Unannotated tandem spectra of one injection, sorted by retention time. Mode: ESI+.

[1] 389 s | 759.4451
Ion m/z	RA
86.0985	4
125.0002	8
184.0726	100
185.0753	45
496.3379	3
497.3412	3
757.1428	10

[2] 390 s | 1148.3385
Ion m/z	RA
184.0745	5
597.4880	5
721.4776	9
758.5663	76
759.5644	4
780.5478	100
781.5493	7
1148.3314	38

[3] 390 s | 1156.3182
Ion m/z	RA
184.0719	6
747.5612	2
758.5704	28
759.5659	32
760.5272	2
760.5751	24
761.5585	2
761.5768	6
770.5485	1
773.5682	1
777.5451	2
780.5439	1
780.5571	1
781.5419	1
784.5743	6
785.5911	3
786.5532	1
786.6086	1
806.5543	1
808.6114	1
1139.3560	2
1156.3158	100

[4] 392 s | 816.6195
Ion m/z	RA
184.0729	14
631.5621	7
758.5663	100

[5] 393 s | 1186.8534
Ion m/z	RA
184.0726	8
597.4789	2
721.4662	2
747.4866	3
748.4844	3
758.5632	100
759.5663	7
780.5506	21
781.5502	16
782.5746	10
784.5812	35
785.5878	13
804.5443	8
805.5518	5
806.5651	38
807.5671	25
808.5742	23
809.5842	10
830.5607	17
830.5937	2
831.5674	11
1186.8499	72

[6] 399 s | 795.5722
Ion m/z	RA
184.0731	31
185.0768	3
601.5186	2
623.5007	11
736.4991	3
747.4882	15
784.5809	100
785.5844	12
786.5870	2

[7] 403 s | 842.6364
Ion m/z	RA
184.0734	11
657.5761	2
784.5820	100
842.6331	22

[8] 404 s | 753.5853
Ion m/z	RA
389.2963	1
570.5186	14
612.5308	1
694.5099	25
753.5824	100

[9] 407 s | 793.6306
Ion m/z	RA
184.0738	100
185.0766	15
608.5624	3
652.5359	12
734.5669	9
735.5703	94
785.5879	3

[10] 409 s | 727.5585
Ion m/z	RA
337.2737	22
338.2755	23
390.2753	11
391.2791	11
461.2809	3
585.5192	6
586.5242	100

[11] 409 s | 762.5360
Ion m/z	RA
125.0005	4
184.0731	100
185.0763	45
186.0775	20
760.1450	6

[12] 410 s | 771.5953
Ion m/z	RA
184.0734	22
185.0768	4
186.0795	3
599.4966	5
628.5396	1
630.5394	4
723.4907	8
760.5803	53
761.5847	8
762.5892	1
771.5956	100

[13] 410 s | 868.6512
Ion m/z	RA
184.0723	12
683.5937	4
768.5840	4
785.5759	2
810.5963	100
868.6490	32

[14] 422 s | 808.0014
Ion m/z	RA
184.0730	48
185.0764	5
603.5338	6
625.5089	20
749.5043	25
786.5929	80
787.5974	100
788.6019	45

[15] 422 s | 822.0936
Ion m/z	RA
184.0732	100
185.0740	9
506.3667	4
625.5232	5
649.5142	10
650.5082	4
680.5539	6
734.5563	5
773.5150	14
774.4926	14
786.5961	34
787.6004	15
788.5968	10
788.6308	4
808.5691	11
808.5842	7
809.5581	8
809.5969	15
810.5882	84
811.5980	77
812.6111	6
822.0881	24

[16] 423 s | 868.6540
Ion m/z	RA
184.0729	11
810.5937	100
868.6435	19

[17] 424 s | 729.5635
Ion m/z	RA
184.0732	71
264.2728	6
332.2921	3
456.3432	2
574.5137	6
587.5378	11
588.5434	100
711.5581	3

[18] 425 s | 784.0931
Ion m/z	RA
184.0724	100
185.0769	5
760.5881	3
782.5538	4

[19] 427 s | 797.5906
Ion m/z	RA
184.0730	100
185.0758	8
603.5334	3
625.5135	11
749.5061	15
786.5983	100
787.6024	13

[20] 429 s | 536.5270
Ion m/z	RA
252.2667	2
253.2700	3
254.2709	1
264.2670	16
265.2712	29
266.2743	16
271.2807	1
281.0548	1
282.2803	2
283.2825	4
284.2817	2
506.5129	2
518.5150	6
534.7909	1
534.8102	1
536.5292	100

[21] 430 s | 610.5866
Ion m/z	RA
59.0625	18
264.2652	1
283.2612	1
286.2492	1
311.2580	2
312.2626	2
313.2722	1
314.2726	2
315.2792	1
336.2576	2
337.2710	2
338.2752	2
339.2794	2
364.2952	1
369.3528	1
534.5187	4
552.5222	1
557.5282	1
575.4905	11
592.5499	1
593.5042	3
610.5831	100

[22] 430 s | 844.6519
Ion m/z	RA
184.0726	11
786.5971	100
844.6484	20

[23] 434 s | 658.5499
Ion m/z	RA
121.0988	6
135.1166	4
157.0983	4
175.1451	4
183.1130	4
185.1201	5
203.1816	8
267.2041	7
269.2260	12
287.2342	14
311.0404	5
311.2575	17
337.2740	100
339.2906	27
361.2669	20
473.2430	11
549.4805	4
581.3505	8
593.3723	17
623.4991	48
623.5499	8
641.5123	49

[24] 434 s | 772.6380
Ion m/z	RA
184.0735	56
185.0762	7
629.5448	8
630.5513	12
631.5533	100
754.6098	4

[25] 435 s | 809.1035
Ion m/z	RA
146.9810	20
184.0729	100
603.5287	6
604.5355	16
625.5135	59
626.5146	74
651.5377	6
652.5286	7
721.5893	8
722.5663	6
749.5056	65
750.5092	77
775.4973	6
776.5205	9
781.6245	6
782.5569	22
782.6143	8
783.5698	21
783.6241	7
786.6008	30
787.5978	27
788.6068	13

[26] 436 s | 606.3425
Ion m/z	RA
159.0804	7
215.1434	15
216.1470	12
223.0524	38
224.0554	22
241.0636	11
243.1743	7
244.1777	8
271.2059	31
272.2096	40
279.1151	100
280.1182	85
297.1251	17
298.1273	14
335.1781	54
336.1807	94
343.0862	14
344.0904	13
361.0958	8
362.1002	7
494.1938	19
550.2552	31

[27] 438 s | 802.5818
Ion m/z	RA
184.0742	68
185.0781	10
186.0778	6
219.1744	10
385.2721	28
418.3086	16
508.2830	3
579.5132	6
579.5399	4
661.5433	11
742.4961	4
742.5193	5
742.5527	17
742.5913	9
744.5845	100
746.5598	4
749.4781	8
768.5820	7
774.5843	5
775.5947	9
792.5863	3
796.6053	9

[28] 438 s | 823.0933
Ion m/z	RA
125.0022	3
184.0734	100
185.0792	12
186.0745	3
528.3454	3
580.5322	4
625.5113	4
786.6163	6
787.6246	6
808.5613	3
809.5591	5
809.5839	8
810.5750	3
810.6207	3
811.5958	5
811.6279	5
812.6147	76
813.5882	5
813.6270	15
814.6385	10
815.6481	3
823.0904	5

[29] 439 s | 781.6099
Ion m/z	RA
389.3001	1
598.5519	11
640.5742	4
722.5439	21
781.6151	100

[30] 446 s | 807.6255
Ion m/z	RA
184.0719	2
579.5337	1
624.5677	13
720.5811	1
748.5593	22
749.6092	1
762.5972	1
807.6313	100

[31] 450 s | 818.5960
Ion m/z	RA
184.0727	3
613.5507	1
633.5804	1
635.5386	4
638.6099	1
656.6152	2
758.5007	1
759.5220	19
760.5807	13
818.5991	100

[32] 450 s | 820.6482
Ion m/z	RA
184.0725	17
762.5983	100

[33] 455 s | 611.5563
Ion m/z	RA
263.2384	2
264.2397	2
313.2739	36
314.2775	38
337.2739	27
338.2770	34
340.2937	2
576.5064	100
594.5185	7

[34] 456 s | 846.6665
Ion m/z	RA
184.0729	11
788.6135	100
846.6595	28

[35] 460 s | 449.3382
Ion m/z	RA
59.0630	58
162.9456	2
250.2533	1
283.1519	1
300.1945	1
350.3405	1
366.1912	1
410.3116	4
419.3116	20
419.8175	3
449.3369	100

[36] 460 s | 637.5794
Ion m/z	RA
337.2728	27
338.2763	29
339.2887	28
340.2921	32
602.5203	100
620.5317	26

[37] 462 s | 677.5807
Ion m/z	RA
59.0624	27
184.0742	1
378.2653	1
379.2855	6
380.2892	5
579.5328	11
579.5647	1
599.4932	1
600.4973	3
600.5186	1
617.1747	17
660.5292	6
677.5756	100

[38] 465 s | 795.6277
Ion m/z	RA
184.0724	2
612.5673	11
736.5594	20
795.6274	100

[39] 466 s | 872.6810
Ion m/z	RA
184.0722	12
814.6302	100

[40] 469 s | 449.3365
Ion m/z	RA
59.0633	57
88.1131	2
162.9500	1
262.2523	1
350.3433	3
419.3138	17
419.8065	2
449.3369	100

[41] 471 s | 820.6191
Ion m/z	RA
184.0735	6
637.5521	1
761.5405	11
761.6101	1
762.5959	32
820.6172	100

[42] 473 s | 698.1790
Ion m/z	RA
498.1390	3
521.1376	3
521.1511	4
594.1722	17
594.1907	2
638.1534	100
656.1535	9
656.1736	10
698.1833	37

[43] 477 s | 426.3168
Ion m/z	RA
100.1107	1
118.9200	1
162.9435	12
166.0550	1
222.0203	5
240.1493	1
264.2659	14
374.3788	1
404.3297	1
405.8211	2
417.3136	14
426.3181	100

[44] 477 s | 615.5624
Ion m/z	RA
82.0706	3
100.1192	3
259.2540	4
313.2726	13
314.2755	22
315.2801	22
316.2837	14
339.2927	4
340.2915	21
341.2930	25
342.2967	15
370.2982	3
397.3163	3
398.3262	6
425.3654	3
426.3676	13
430.2439	5
578.5213	8
579.5147	4
580.5257	100
598.5263	13
615.5610	44

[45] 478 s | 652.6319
Ion m/z	RA
59.0635	14
263.2319	5
264.2663	7
353.2718	9
355.2832	74
379.2835	27
381.2965	16
383.3133	3
407.2950	7
407.3241	3
435.3459	15
463.3770	15
491.4048	21
519.4395	9
547.4679	5
553.5762	5
575.4976	42
576.5870	4
617.5243	3
634.6295	9
635.5460	5
652.6298	100

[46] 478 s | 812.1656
Ion m/z	RA
184.0728	100
185.0754	6
626.5834	9
628.5849	5
630.6284	4
632.6168	5
652.5929	9
653.5943	6
750.5714	11
751.5881	11
752.5920	8
776.5864	18
777.5803	8
787.5895	6
787.6699	46
788.5956	5
788.6694	36
793.6528	6
794.6704	5
809.6479	68
810.6490	60
812.1537	31

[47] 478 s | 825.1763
Ion m/z	RA
125.0012	3
184.0722	77
185.0777	6
580.5386	3
630.6161	2
652.5969	11
653.5936	5
653.6158	3
766.5520	7
776.5626	5
776.5923	17
777.5646	6
777.5988	16
809.6437	3
812.6573	2
813.6794	90
814.6839	100
819.6553	8
820.1508	2
825.1655	26

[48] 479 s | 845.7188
Ion m/z	RA
184.0728	21
786.5490	2
787.5916	7
787.6650	100
845.7138	23

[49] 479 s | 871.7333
Ion m/z	RA
184.0724	16
813.6802	100
871.7338	15

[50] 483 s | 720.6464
Ion m/z	RA
59.0642	5
83.0894	2
100.1130	25
184.0721	33
262.2570	2
579.5320	100
585.5616	4
602.5901	2
603.5877	16
605.5556	5
621.5967	5
629.5838	3
660.4817	3
720.6487	82

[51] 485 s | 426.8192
Ion m/z	RA
162.9462	18
180.9593	1
222.0272	10
262.2558	3
262.9843	8
264.2711	14
265.2678	7
417.3102	5
417.8172	28
426.8226	100

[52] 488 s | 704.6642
Ion m/z	RA
59.0646	9
100.1133	1
184.0717	41
185.0708	4
185.0800	5
409.3382	2
429.3631	1
503.3034	5
628.6068	3
687.5673	4
704.6619	100

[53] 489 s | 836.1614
Ion m/z	RA
146.9810	3
184.0739	4
612.6035	3
631.6172	3
652.5984	95
653.6019	45
776.5848	100
777.5941	81
833.9827	2
834.5925	5
836.1687	21

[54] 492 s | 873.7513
Ion m/z	RA
184.0724	19
690.5900	4
758.5695	3
786.5983	28
813.5925	5
813.6606	3
814.5751	20
814.6752	3
815.6266	6
815.6918	100
835.6501	4

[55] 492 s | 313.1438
Ion m/z	RA
91.0553	82
121.0305	5
149.0225	100
205.0855	23
212.1179	4
239.0684	5
253.1937	3
254.1401	2
271.9387	5
278.1698	2
296.2131	3
313.1451	46

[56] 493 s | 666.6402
Ion m/z	RA
59.0633	6
282.2782	1
289.2543	2
290.2570	2
291.2568	2
300.2895	2
337.2709	1
341.3055	4
342.3059	8
343.3111	5
363.2873	2
364.2915	9
365.2979	5
369.3011	2
379.2845	2
551.5110	2
629.5408	1
630.6190	2
631.5526	21
648.6248	18
649.5679	13
666.6389	100

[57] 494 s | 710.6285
Ion m/z	RA
74.0979	1
83.0870	1
100.1131	17
590.5914	1
593.6146	1
623.6089	1
669.2355	1
675.5671	1
693.5214	1
710.6268	100

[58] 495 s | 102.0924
Ion m/z	RA
57.0740	2
58.0687	22
60.0485	100
60.0854	18
72.0848	3
74.0992	18
102.0925	12

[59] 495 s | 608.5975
Ion m/z	RA
224.2322	4
236.2357	47
250.2477	5
250.2555	2
254.2485	7
354.3780	2
534.5208	2
550.6159	2
560.5734	5
572.5757	11
573.5734	2
590.5846	100
608.5928	28

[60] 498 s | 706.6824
Ion m/z	RA
59.0639	17
88.1151	2
184.0706	20
410.3281	5
517.4307	3
539.4485	5
619.1845	4
629.5421	5
647.5370	6
689.6302	12
689.6713	4
706.6827	100

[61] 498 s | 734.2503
Ion m/z	RA
184.0724	3
557.1620	2
616.1729	100
638.1544	3
674.2213	19
734.2425	8

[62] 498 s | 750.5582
Ion m/z	RA
88.1125	6
140.0673	1
184.0696	3
185.0811	1
361.2798	1
616.1658	6
617.1789	15
619.4058	1
732.7302	1
750.5557	100

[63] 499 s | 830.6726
Ion m/z	RA
184.0728	100
185.0758	14
531.3967	8
533.4193	18
613.4748	18
640.5968	10
647.4997	13
650.6409	15
668.6556	38
689.5778	16
764.5975	9
765.5908	11
766.5917	10
771.4885	12
771.5794	10
777.5978	7
778.6121	8
787.5610	24
813.6602	19
823.6547	62
824.6597	19
825.6684	12

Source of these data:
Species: Homo sapiens
Material: postmortem serum
Method: positive mode
Clinical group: control (non-SIDS death)
Data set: Metabolomics Workbench ST000673 - GNPS - Lipidomics in (SIDS) Sudden Infant Death Syndrome
